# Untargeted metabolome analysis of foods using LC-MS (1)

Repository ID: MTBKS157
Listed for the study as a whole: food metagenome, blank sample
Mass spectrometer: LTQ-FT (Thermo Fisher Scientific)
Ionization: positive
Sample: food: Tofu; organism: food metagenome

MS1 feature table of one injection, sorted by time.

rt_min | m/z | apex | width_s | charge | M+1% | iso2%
9.43 | 267.013 | 1.5e5 | 13 | - | - | -
9.61 | 613.818 | 1.2e5 | 14 | - | - | -
9.61 | 690.542 | 1.2e5 | 12 | - | - | -
9.63 | 267.013 | 2.3e5 | 13 | - | - | -
9.69 | 266.016 | 1.9e5 | 17 | - | - | -
9.69 | 613.807 | 1.2e5 | 14 | - | - | -
9.71 | 613.798 | 1.3e5 | 7 | - | - | -
9.80 | 265.015 | 9.3e5 | 28 | - | - | -
9.83 | 424.955 | 1.3e5 | 40 | - | - | -
9.83 | 710.905 | 1.1e5 | 31 | - | - | -
9.89 | 613.817 | 1.5e5 | 12 | - | - | -
9.89 | 242.000 | 1.4e5 | 34 | 1 | 28 | 32
9.89 | 690.542 | 1.4e5 | 20 | - | - | -
9.89 | 552.434 | 1.2e5 | 24 | 2 | 47 | -
9.92 | 690.555 | 1.5e5 | 9 | - | - | -
9.92 | 562.950 | 1.3e5 | 39 | - | - | -
9.95 | 425.952 | 1.4e5 | 42 | 1 | 44 | 22
9.95 | 192.061 | 1.1e5 | 43 | - | - | -
9.98 | 265.015 | 1.1e6 | 15 | 1 | 26 | 31
9.98 | 192.062 | 1.7e5 | 39 | - | - | -
9.98 | 614.738 | 1.4e5 | 40 | - | - | -
9.98 | 750.201 | 1.4e5 | 37 | - | - | -
9.98 | 538.936 | 1.3e5 | 43 | - | - | -
10.01 | 537.935 | 2.1e5 | 41 | - | - | -
10.01 | 843.093 | 1.7e5 | 40 | - | - | -
10.01 | 612.644 | 1.4e5 | 39 | - | - | -
10.01 | 690.529 | 1.4e5 | 11 | - | - | -
10.01 | 613.805 | 1.3e5 | 11 | - | - | -
10.01 | 539.932 | 1.3e5 | 43 | 1 | 56 | 30
10.01 | 962.239 | 1.3e5 | 37 | - | - | -
10.01 | 959.671 | 1.1e5 | 39 | - | - | -
10.01 | 677.020 | 1.1e5 | 37 | - | - | -
10.03 | 423.955 | 2.3e5 | 43 | - | - | -
10.03 | 964.821 | 1.4e5 | 37 | - | - | -
10.03 | 613.819 | 1.2e5 | 13 | - | - | -
10.03 | 967.417 | 1.2e5 | 37 | - | - | -
10.03 | 789.187 | 1.1e5 | 22 | - | - | -
10.45 | 680.223 | 1.3e5 | 12 | 1 | 25 | 6
10.92 | 851.265 | 3.1e5 | 12 | 1 | 38 | 9
10.95 | 867.239 | 3.8e5 | 12 | 1 | 28 | 12
10.95 | 935.227 | 1.4e5 | 12 | 1 | 33 | 21
11.00 | 494.810 | 1.4e5 | 17 | - | - | -
11.00 | 274.873 | 1.3e5 | 19 | - | - | -
11.00 | 578.771 | 1.3e5 | 16 | - | - | -
11.00 | 730.721 | 1.2e5 | 11 | 1 | 17 | 36
11.00 | 543.133 | 1.2e5 | 14 | 1 | 20 | -
11.00 | 342.861 | 1.2e5 | 20 | - | - | -
11.00 | 798.709 | 1.1e5 | 16 | - | - | -
11.02 | 562.797 | 1.4e5 | 19 | - | - | -
11.02 | 646.759 | 1.3e5 | 17 | - | - | -
11.02 | 510.784 | 1.2e5 | 16 | - | - | -
11.02 | 426.822 | 1.2e5 | 17 | - | - | -
11.02 | 410.848 | 1.1e5 | 22 | - | - | -
11.10 | 993.111 | 1.9e5 | 11 | 1 | 34 | 16
11.10 | 1077.072 | 1.8e5 | 11 | 1 | 34 | 36
11.10 | 1161.034 | 1.2e5 | 11 | 1 | 32 | 37
11.13 | 925.122 | 4.8e5 | 12 | 1 | 34 | 14
11.13 | 841.161 | 4.1e5 | 12 | 1 | 26 | 9
11.13 | 757.199 | 2.9e5 | 10 | 1 | 22 | -
11.13 | 1093.047 | 2.6e5 | 13 | 1 | 46 | 35
11.13 | 909.149 | 1.8e5 | 11 | 1 | 38 | -
11.16 | 689.211 | 2.2e6 | 22 | 1 | 22 | 5
11.16 | 773.173 | 1.3e6 | 13 | 1 | 27 | 7
11.16 | 1009.084 | 3.8e5 | 12 | 1 | 43 | 28
11.16 | 1177.008 | 1.3e5 | 12 | 1 | 57 | 47
11.16 | 843.093 | 1.2e5 | 37 | - | - | -
11.18 | 857.134 | 9.8e5 | 13 | 1 | 27 | 13
11.18 | 941.097 | 9.1e5 | 12 | 1 | 26 | 20
11.18 | 949.084 | 1.2e5 | 10 | 1 | 72 | 21
11.18 | 899.117 | 1.1e5 | 8 | 2 | 86 | -
11.18 | 690.574 | 1.1e5 | 22 | - | - | -
11.21 | 1025.059 | 4.0e5 | 13 | 1 | 37 | 32
11.21 | 1041.034 | 3.4e5 | 8 | 1 | 31 | 33
11.21 | 1109.021 | 2.3e5 | 12 | 1 | 41 | 43
11.21 | 907.104 | 1.6e5 | 10 | 1 | 50 | 18
11.21 | 1192.982 | 1.4e5 | 10 | 1 | 56 | 54
11.21 | 1124.995 | 1.3e5 | 9 | 1 | 30 | 49
11.21 | 983.079 | 1.2e5 | 10 | 1 | 65 | 26
11.21 | 991.065 | 1.1e5 | 9 | 2 | 62 | -
11.24 | 789.146 | 2.1e6 | 12 | 1 | 23 | 11
11.24 | 873.108 | 1.2e6 | 10 | 1 | 30 | 17
11.24 | 957.071 | 6.0e5 | 10 | 1 | 36 | 28
11.24 | 302.243 | 4.9e5 | 5 | 1 | 19 | -
11.24 | 613.822 | 1.2e5 | 13 | - | - | -
11.24 | 690.546 | 1.1e5 | 11 | - | - | -
11.24 | 614.738 | 1.1e5 | 39 | - | - | -
11.27 | 266.160 | 1.6e5 | 6 | - | - | -
11.27 | 750.201 | 1.1e5 | 38 | - | - | -
11.29 | 1455.373 | 1.1e5 | 10 | 1 | 63 | 44
11.32 | 705.182 | 2.2e7 | 10 | 1 | 19 | 3
11.32 | 1371.409 | 8.7e5 | 10 | 1 | 53 | 25
11.32 | 557.148 | 5.4e5 | 10 | 1 | 19 | 6
11.32 | 1355.437 | 3.1e5 | 10 | 1 | 53 | 17
11.32 | 689.188 | 1.1e5 | 22 | 1 | 27 | -
11.35 | 742.262 | 2.1e5 | 9 | 1 | 24 | -
11.35 | 381.079 | 1.7e5 | 12 | 1 | 14 | -
11.35 | 1038.298 | 1.4e5 | 9 | 2 | 88 | -
11.35 | 1075.265 | 1.3e5 | 7 | 2 | 79 | -
11.37 | 799.283 | 1.4e6 | 7 | 1 | 26 | 6
11.37 | 455.116 | 7.3e5 | 10 | 1 | 16 | 7
11.37 | 779.119 | 5.3e5 | 9 | 1 | 25 | 35
11.37 | 772.273 | 2.3e5 | 9 | 1 | 29 | -
11.37 | 763.145 | 1.7e5 | 9 | 1 | 26 | 33
11.37 | 684.257 | 1.4e5 | 13 | 1 | 27 | -
11.37 | 1445.343 | 1.2e5 | 9 | 1 | 59 | 63
11.39 | 1121.341 | 1.1e5 | 9 | 1 | 66 | 17
11.42 | 487.166 | 5.7e5 | 13 | 1 | 17 | -
11.42 | 1009.347 | 3.5e5 | 7 | 1 | 41 | 14
11.42 | 800.270 | 2.4e5 | 9 | 1 | 33 | 7
11.42 | 991.337 | 1.7e5 | 9 | 1 | 35 | 11
11.44 | 505.176 | 7.0e5 | 13 | 1 | 18 | -
11.44 | 1209.357 | 5.3e5 | 9 | 1 | 47 | 18
11.44 | 1193.384 | 1.6e5 | 10 | 1 | 45 | 16
11.47 | 543.132 | 2.8e6 | 14 | 1 | 16 | 5
11.47 | 756.277 | 5.7e5 | 10 | 1 | 23 | 6
11.47 | 527.159 | 4.0e5 | 12 | 1 | 17 | -
11.47 | 637.231 | 3.1e5 | 9 | 1 | 23 | 4
11.47 | 829.284 | 1.5e5 | 13 | 1 | 31 | 8
11.49 | 638.215 | 3.5e5 | 11 | 1 | 23 | 4
11.49 | 847.295 | 2.6e5 | 14 | 1 | 31 | 9
11.49 | 770.294 | 2.3e5 | 11 | 1 | 25 | 8
11.52 | 594.223 | 1.9e6 | 11 | 1 | 17 | 3
11.52 | 1047.303 | 9.4e5 | 11 | 1 | 38 | 12
11.52 | 1031.331 | 1.8e5 | 14 | 1 | 45 | 16
11.54 | 608.239 | 1.5e6 | 9 | 1 | 20 | 4
11.54 | 667.230 | 4.9e5 | 14 | 1 | 21 | 4
11.54 | 1098.396 | 2.9e5 | 9 | 1 | 45 | 15
11.54 | 649.220 | 2.1e5 | 17 | 1 | 21 | 6
11.54 | 624.236 | 1.9e5 | 11 | 1 | 23 | 4
11.54 | 1112.413 | 1.2e5 | 11 | 1 | 49 | 18
11.57 | 685.239 | 1.7e6 | 16 | 1 | 20 | 4
11.59 | 446.187 | 2.5e5 | 13 | 1 | 16 | 3
11.59 | 460.203 | 1.6e5 | 11 | 1 | 17 | -
11.62 | 652.228 | 2.5e6 | 11 | 1 | 21 | 3
11.62 | 1156.403 | 2.8e5 | 10 | 1 | 41 | 14
11.62 | 681.246 | 2.8e5 | 16 | 1 | 63 | 15
11.62 | 395.095 | 1.1e5 | 11 | 1 | 18 | -
11.67 | 699.254 | 1.9e6 | 14 | 1 | 20 | 4
11.67 | 504.192 | 1.2e6 | 11 | 1 | 15 | 2
11.67 | 814.284 | 2.9e5 | 13 | 1 | 30 | 8
11.70 | 713.269 | 1.8e6 | 13 | 1 | 23 | 4
11.70 | 737.213 | 1.6e5 | 13 | 1 | 23 | 5
11.70 | 519.193 | 1.5e5 | 18 | 1 | 21 | -
11.78 | 490.176 | 9.4e5 | 10 | 1 | 15 | 2
11.84 | 783.217 | 1.4e5 | 31 | 1 | 27 | 7
11.94 | 325.112 | 2.9e6 | 14 | 1 | 9 | -
11.94 | 649.218 | 6.3e5 | 11 | 1 | 23 | 4
11.94 | 487.165 | 4.6e5 | 16 | 1 | 18 | 3
11.94 | 343.123 | 2.3e5 | 16 | 1 | 13 | -
11.97 | 360.150 | 2.0e5 | 31 | 1 | 13 | -
11.97 | 471.182 | 1.3e5 | 13 | 1 | 19 | -
11.97 | 525.122 | 1.1e5 | 14 | 1 | 19 | 8
12.00 | 381.079 | 1.0e6 | 34 | 1 | 10 | 5
12.00 | 365.105 | 1.7e5 | 31 | 1 | 13 | -
12.13 | 723.195 | 4.8e5 | 31 | 1 | 23 | 5
12.13 | 1065.313 | 1.2e5 | 29 | 1 | 43 | 16
12.16 | 707.222 | 2.4e5 | 31 | 1 | 25 | -
12.19 | 544.187 | 1.1e5 | 11 | 1 | 20 | -
12.21 | 519.178 | 1.4e5 | 13 | 1 | 17 | -
12.27 | 606.187 | 1.4e5 | 18 | 1 | 25 | 5
12.32 | 264.071 | 1.0e6 | 19 | 1 | 7 | 1
12.32 | 517.223 | 1.4e5 | 13 | 1 | 21 | -
12.32 | 1032.303 | 1.2e5 | 13 | 1 | 34 | 13
12.32 | 246.061 | 1.2e5 | 15 | 1 | 12 | -
12.35 | 348.070 | 3.9e5 | 13 | 1 | 10 | -
12.38 | 644.143 | 2.4e5 | 20 | 1 | 20 | 6
12.40 | 565.091 | 2.0e5 | 14 | 1 | 18 | 8
12.40 | 302.027 | 1.5e5 | 19 | 1 | 9 | 6
12.89 | 516.191 | 6.3e5 | 13 | 1 | 17 | 2
12.89 | 840.297 | 1.4e5 | 13 | 1 | 33 | 9
12.98 | 332.134 | 1.3e5 | 13 | 1 | 14 | -
13.13 | 349.135 | 1.7e5 | 9 | 1 | 12 | -
13.22 | 460.202 | 1.6e5 | 11 | 1 | 18 | -
13.25 | 588.061 | 1.8e5 | 19 | 1 | 10 | 6
13.41 | 437.972 | 8.6e5 | 16 | - | - | -
13.41 | 268.104 | 5.3e5 | 7 | 1 | 10 | -
13.41 | 438.980 | 5.0e5 | 13 | 1 | 10 | -
13.41 | 321.099 | 3.5e5 | 7 | 2 | 26 | -
13.41 | 641.190 | 2.6e5 | 5 | 1 | 19 | -
13.41 | 631.007 | 2.0e5 | 8 | 1 | 15 | -
13.41 | 438.117 | 1.3e5 | 8 | - | - | -
13.41 | 417.112 | 1.2e5 | 7 | 2 | 33 | -
13.41 | 843.093 | 1.1e5 | 8 | - | - | -
13.43 | 322.106 | 4.1e6 | 7 | 1 | 8 | 3
13.43 | 245.077 | 1.2e5 | 6 | - | - | -
13.43 | 304.150 | 1.2e5 | 8 | - | - | -
13.45 | 374.108 | 1.7e5 | 6 | - | - | -
13.45 | 256.093 | 1.4e5 | 6 | - | - | -
13.50 | 599.057 | 1.5e5 | 15 | 1 | 25 | 13
13.50 | 230.990 | 1.1e5 | 12 | - | - | -
13.70 | 485.140 | 1.3e5 | 34 | 1 | 20 | 3
18.75 | 437.972 | 3.9e5 | 9 | - | - | -
18.75 | 631.006 | 2.8e5 | 7 | 1 | 19 | -
18.75 | 438.980 | 2.3e5 | 10 | - | - | -
18.78 | 193.034 | 1.3e5 | 5 | 1 | 5 | -
18.78 | 193.033 | 1.2e5 | 5 | 1 | 6 | -
18.81 | 322.106 | 3.0e6 | 6 | 1 | 8 | 3
18.88 | 268.104 | 7.0e5 | 9 | 1 | 8 | -
18.93 | 641.189 | 2.3e5 | 8 | 1 | 21 | 9
18.96 | 321.098 | 2.1e5 | 10 | 2 | 23 | -
